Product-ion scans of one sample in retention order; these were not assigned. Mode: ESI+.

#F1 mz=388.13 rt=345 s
185.008	47
216.101	93
223.185	43
234.042	60
244.243	45
247.930	43
286.041	68
288.197	58
303.113	63
338.143	441
339.105	118
356.162	999
357.199	115
370.065	164

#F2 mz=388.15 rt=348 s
202.222	52
220.078	49
234.054	83
242.010	50
270.333	55
275.236	69
286.039	48
287.176	78
304.099	134
338.045	442
339.063	173
356.140	999
356.999	338
370.077	58

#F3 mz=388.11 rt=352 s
122.979	58
173.094	57
204.185	100
215.875	122
234.142	123
248.282	81
255.148	61
286.189	89
338.104	579
339.238	74
356.084	999
357.157	510
370.098	109
371.280	111

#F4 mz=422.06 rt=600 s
173.040	215
177.853	83
193.955	41
292.084	69
332.739	145
372.086	999
377.756	53
387.820	141
389.940	519
404.035	894

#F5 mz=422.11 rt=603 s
291.991	42
372.038	999
373.985	31
389.971	225
403.984	981

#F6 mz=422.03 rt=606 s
372.030	786
389.979	136
403.981	999

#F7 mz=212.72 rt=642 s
152.027	133
166.653	999
170.882	85
171.779	236
183.734	325
184.445	33
205.552	48
206.420	162
207.350	547

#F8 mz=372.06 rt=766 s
120.111	159
139.066	124
139.857	102
197.127	76
205.907	147
218.089	149
251.845	64
340.251	999

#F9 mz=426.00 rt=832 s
340.005	36
372.060	817
390.115	999
407.854	284

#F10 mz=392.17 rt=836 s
124.996	60
149.023	68
157.814	87
179.113	37
181.039	37
219.091	48
240.946	74
260.913	150
279.035	82
288.353	115
343.106	68
360.185	196
374.162	999
375.166	355

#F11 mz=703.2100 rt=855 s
196.909	33
328.305	95
356.091	655
426.761	137
512.061	999
642.752	41
693.793	31

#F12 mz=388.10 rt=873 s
143.045	227
157.077	203
162.917	125
171.062	144
172.860	134
192.960	195
195.090	224
204.118	270
206.797	211
216.122	124
223.066	194
275.002	476
338.782	237
356.122	999

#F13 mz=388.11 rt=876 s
130.982	167
166.816	210
170.877	191
189.234	285
199.041	152
200.979	137
207.024	277
232.900	212
241.035	162
274.994	349
338.128	285
356.094	999
357.199	168
370.098	139

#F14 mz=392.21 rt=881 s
122.886	37
184.844	45
212.781	32
226.825	35
244.851	35
247.174	41
273.984	43
308.017	122
342.242	48
343.274	39
360.155	999
361.104	161
374.216	131
375.046	33

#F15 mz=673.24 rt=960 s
325.163	40
325.859	425
396.971	127
482.036	999

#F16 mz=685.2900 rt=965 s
309.975	138
337.959	577
408.974	57
493.391	43
494.069	999
639.979	32

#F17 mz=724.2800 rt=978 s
360.009	261
370.105	453
386.817	999
534.157	234
542.538	384
545.213	563
588.662	256
628.975	856

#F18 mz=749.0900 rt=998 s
398.415	421
473.373	450
486.021	999
540.261	555
557.031	809
558.036	294
581.004	227
591.953	436
626.873	320
629.342	281
659.429	359
728.292	660
730.506	861
746.214	256

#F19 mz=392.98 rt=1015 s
133.958	175
175.004	916
218.864	999
223.118	44

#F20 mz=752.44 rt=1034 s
298.872	142
306.747	69
364.652	87
462.496	138
472.689	39
489.171	67
497.203	45
543.025	48
562.820	56
615.745	59
622.878	142
666.402	82
691.132	75
735.212	999

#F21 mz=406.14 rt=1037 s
199.213	35
210.951	39
292.037	86
338.066	385
356.028	446
361.349	43
369.917	156
373.169	32
374.029	924
388.108	999

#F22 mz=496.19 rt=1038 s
312.388	112
339.963	893
397.125	77
411.068	999

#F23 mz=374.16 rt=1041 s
118.890	38
139.016	73
140.110	34
145.142	39
158.936	32
178.187	46
185.118	49
192.797	55
206.070	39
226.879	52
260.795	106
290.094	129
342.099	999
343.168	100

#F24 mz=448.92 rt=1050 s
134.076	165
188.166	153
218.881	999

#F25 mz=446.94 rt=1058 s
134.000	324
188.144	84
218.884	999

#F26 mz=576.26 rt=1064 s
278.875	34
297.099	83
304.859	68
446.939	73
530.659	36
558.366	129
559.105	999

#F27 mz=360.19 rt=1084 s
131.015	170
133.055	53
140.017	70
145.074	106
157.163	92
159.067	48
170.967	149
179.094	88
212.973	116
246.295	49
247.050	166
260.236	78
276.100	128
328.116	999

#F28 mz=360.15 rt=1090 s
118.915	41
131.091	65
132.943	51
138.921	57
139.977	81
145.058	55
157.093	88
171.077	173
178.889	77
213.030	127
247.009	193
260.066	47
276.049	129
328.089	999

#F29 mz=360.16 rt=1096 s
117.151	31
131.150	69
132.951	41
138.931	53
139.953	56
144.979	93
151.932	35
170.890	153
210.862	40
213.188	47
247.111	135
275.964	82
278.942	40
328.099	999

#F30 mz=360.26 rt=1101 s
116.015	85
120.909	54
131.101	117
139.027	127
142.953	99
158.971	220
179.023	85
184.957	95
202.147	49
212.997	70
246.971	120
260.023	297
276.237	172
328.163	999

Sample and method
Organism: Moorea producens
MS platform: TEMPUS TOF
Study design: Crude extracts of four Moorea cyanobacterial strains were profiled by LC-MS/MS for molecular networking in GNPS. The data complement a comparative genomics study of tropical marine cyanobacteria biosynthetic gene clusters.
This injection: extract: dichloromethane:methanol 2:1; material: cyanobacterial crude extract; strain: 3L
Dataset: Comparative genomics - PNAS - Moorea
